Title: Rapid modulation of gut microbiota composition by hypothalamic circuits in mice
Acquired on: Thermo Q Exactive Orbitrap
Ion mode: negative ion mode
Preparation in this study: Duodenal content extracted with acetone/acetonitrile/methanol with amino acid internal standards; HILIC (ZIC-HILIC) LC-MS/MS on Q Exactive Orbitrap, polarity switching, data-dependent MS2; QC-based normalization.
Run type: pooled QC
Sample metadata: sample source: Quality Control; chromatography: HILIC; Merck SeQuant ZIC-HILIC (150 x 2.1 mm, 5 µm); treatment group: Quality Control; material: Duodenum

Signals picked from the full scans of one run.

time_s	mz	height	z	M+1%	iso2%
779	194.9472	2.5e5	-	-	-
779	159.9663	1.7e5	-	-	-
779	232.9316	1.6e5	-	-	-
779	301.1307	1.6e5	-	-	-
779	136.8644	1.6e5	-	-	-
779	189.0524	9.5e4	-	-	-
779	96.0100	6.4e4	-	-	-
779	333.1419	6.3e4	-	-	-
779	249.9422	5.4e4	-	-	-
779	107.9951	4.9e4	-	-	-
779	267.9526	4.5e4	-	-	-
779	163.0413	3.9e4	-	-	-
779	137.0466	3.5e4	-	-	-
779	297.2436	2.3e4	-	-	-
783	164.9580	5.4e5	-	-	-
783	131.0474	5.1e5	-	-	-
783	68.9958	3.9e5	-	-	-
783	175.0257	2.8e5	-	-	-
783	276.1200	1.9e5	-	-	-
783	216.9290	1.5e5	-	-	-
783	173.0100	1.4e5	-	-	-
783	181.9482	1.3e5	-	-	-
783	174.9478	1.1e5	-	-	-
783	169.0516	1.1e5	-	-	-
783	157.9773	1.0e5	-	-	-
783	133.0204	1.0e5	-	-	-
783	154.9294	9.3e4	-	-	-
783	203.9373	7.4e4	-	-	-
783	401.2912	7.0e4	-	-	-
783	159.9731	7.0e4	-	-	-
783	96.9610	5.4e4	-	-	-
783	191.0204	5.4e4	-	-	-
783	103.0048	5.1e4	-	-	-
783	176.9369	5.1e4	-	-	-
783	153.0316	5.0e4	-	-	-
783	254.9264	4.9e4	-	-	-
783	162.9835	4.7e4	-	-	-
783	280.2362	3.9e4	-	-	-
783	180.9318	3.7e4	-	-	-
783	84.9912	3.6e4	-	-	-
783	164.0478	3.1e4	-	-	-
783	124.9851	2.7e4	-	-	-
783	238.0206	2.3e4	-	-	-
786	140.9873	4.1e5	-	-	-
786	248.9219	3.0e5	-	-	-
786	233.0782	2.6e5	-	-	-
786	134.8664	2.2e5	-	-	-
786	187.9425	1.7e5	-	-	-
786	232.9446	1.6e5	-	-	-
786	217.9923	1.3e5	-	-	-
786	339.1162	1.2e5	-	-	-
786	133.0210	9.3e4	-	-	-
786	254.0154	9.2e4	-	-	-
786	363.1524	8.8e4	-	-	-
786	317.1467	8.2e4	-	-	-
786	371.2668	7.7e4	-	-	-
786	437.2517	7.4e4	-	-	-
786	284.9156	6.4e4	-	-	-
786	130.9586	6.0e4	-	-	-
786	126.9063	5.0e4	-	-	-
786	313.0983	4.9e4	-	-	-
786	73.9708	4.0e4	-	-	-
786	146.9246	3.7e4	-	-	-
786	258.9154	3.6e4	-	-	-
786	190.0191	2.3e4	-	-	-
789	91.0279	3.8e5	-	-	-
789	268.0786	1.1e5	-	-	-
789	102.9577	7.6e4	-	-	-
789	259.0222	7.2e4	-	-	-
789	174.0029	6.1e4	-	-	-
789	189.9324	4.4e4	-	-	-
789	197.9637	4.1e4	-	-	-
789	121.9452	3.4e4	-	-	-
789	88.9886	3.4e4	-	-	-
792	246.1095	3.7e5	-	-	-
792	119.9483	9.2e4	-	-	-
792	249.9350	3.0e4	-	-	-
792	188.9338	2.0e4	-	-	-
795	129.9770	2.4e5	-	-	-
795	71.0139	1.9e5	-	-	-
795	202.0841	1.7e5	-	-	-
795	187.8617	5.7e4	-	-	-
795	162.8403	5.3e4	-	-	-
795	221.9034	4.3e4	-	-	-
795	208.0548	4.1e4	-	-	-
799	267.1459	6.3e5	-	-	-
799	90.9809	3.6e5	-	-	-
799	317.1102	6.8e4	-	-	-
799	134.0009	4.6e4	-	-	-
799	160.8431	4.5e4	-	-	-
799	236.0051	4.4e4	-	-	-
802	182.9974	1.3e5	-	-	-
802	138.0320	3.5e4	-	-	-
805	354.0727	1.6e5	-	-	-
805	125.0257	8.7e4	-	-	-
805	185.0575	4.3e4	-	-	-
805	281.2483	4.0e4	-	-	-
805	174.0417	3.6e4	-	-	-
808	273.0200	6.3e5	-	-	-
808	370.0886	3.9e5	1	12	-
808	292.0720	2.8e5	-	-	-
808	333.0592	2.1e5	-	-	-
808	317.0100	1.3e5	-	-	-
808	255.0098	9.1e4	-	-	-
808	78.9586	9.1e4	-	-	-
808	627.1932	8.0e4	-	-	-
808	294.0691	7.7e4	-	-	-
808	346.1269	7.1e4	-	-	-
808	283.2643	4.2e4	-	-	-
811	386.0333	2.8e5	-	-	-
811	187.0985	9.6e4	-	-	-
811	173.0941	7.6e4	-	-	-
811	229.1559	6.9e4	-	-	-
811	173.0829	4.1e4	-	-	-
811	192.0675	4.0e4	-	-	-
811	127.0527	3.4e4	-	-	-
811	134.0508	2.6e4	-	-	-
815	91.0273	3.9e5	-	-	-
815	165.0419	2.1e5	-	-	-
815	119.0362	1.3e5	-	-	-
815	296.9814	1.0e5	-	-	-
815	141.0318	5.3e4	-	-	-
815	200.0937	4.8e4	-	-	-
815	156.0676	4.7e4	-	-	-
815	213.1249	4.2e4	-	-	-
815	190.0552	4.1e4	-	-	-
815	227.1407	4.1e4	-	-	-
815	220.9623	4.0e4	-	-	-
815	217.1198	2.7e4	-	-	-
818	161.0579	6.3e5	-	-	-
818	262.1041	1.8e5	-	-	-
818	138.9860	8.9e4	-	-	-
818	130.0634	7.8e4	-	-	-
818	132.0679	4.7e4	-	-	-
818	178.0520	3.3e4	-	-	-
821	606.0738	5.3e5	-	-	-
821	273.1201	4.3e5	-	-	-
821	248.9219	3.0e5	-	-	-
821	90.9828	1.5e5	-	-	-
821	232.9315	1.4e5	-	-	-
821	196.0551	8.5e4	-	-	-
821	229.0055	7.6e4	-	-	-
821	319.1262	5.9e4	-	-	-
824	175.0257	2.1e5	-	-	-
824	182.9809	1.1e5	-	-	-
824	540.0521	8.2e4	-	-	-
824	159.9663	6.9e4	-	-	-
824	82.9546	4.4e4	-	-	-
827	259.1044	2.9e5	-	-	-
827	218.0786	2.9e5	-	-	-
827	90.9935	1.3e5	-	-	-
827	229.9375	7.6e4	-	-	-
830	164.9580	2.0e5	-	-	-
830	159.0786	1.1e5	-	-	-
830	322.0447	7.8e4	-	-	-
830	435.2361	7.8e4	-	-	-
830	142.9829	7.2e4	-	-	-
830	289.1154	6.4e4	-	-	-
830	154.9294	4.9e4	-	-	-
830	349.1368	4.6e4	-	-	-
830	240.9110	3.8e4	-	-	-
830	304.2362	3.7e4	-	-	-
830	115.0161	3.5e4	-	-	-
830	171.0675	2.3e4	-	-	-
834	91.0276	3.9e5	-	-	-
834	68.9958	3.6e5	-	-	-
834	90.9800	1.5e5	-	-	-
834	181.9481	7.2e4	-	-	-
834	159.0674	4.9e4	-	-	-
834	226.9967	4.4e4	-	-	-
834	118.9053	3.9e4	-	-	-
834	116.9085	3.8e4	-	-	-
834	137.0467	2.9e4	-	-	-
834	156.0063	2.6e4	-	-	-
837	232.0941	6.6e5	-	-	-
837	292.1148	1.4e5	-	-	-
837	376.1475	1.4e5	-	-	-
837	182.9829	1.4e5	-	-	-
837	228.9825	8.0e4	-	-	-
837	183.0002	5.3e4	-	-	-
837	390.8698	3.3e4	-	-	-
837	156.0677	3.3e4	-	-	-
840	217.9923	9.8e4	-	-	-
840	248.9603	8.5e4	-	-	-
840	197.9638	7.5e4	-	-	-
840	224.0416	6.4e4	-	-	-
840	107.9951	5.3e4	-	-	-
840	249.9422	4.3e4	-	-	-
840	259.0220	3.3e4	-	-	-
840	166.0154	3.1e4	-	-	-
843	91.0140	1.8e5	-	-	-
843	157.0128	1.3e5	-	-	-
843	245.0891	1.1e5	-	-	-
843	267.9527	4.6e4	-	-	-
843	327.0944	3.6e4	-	-	-
843	147.9640	2.9e4	-	-	-
846	235.9538	4.5e5	-	-	-
846	357.2508	1.1e5	-	-	-
846	159.9730	9.7e4	-	-	-
846	254.0153	8.5e4	-	-	-
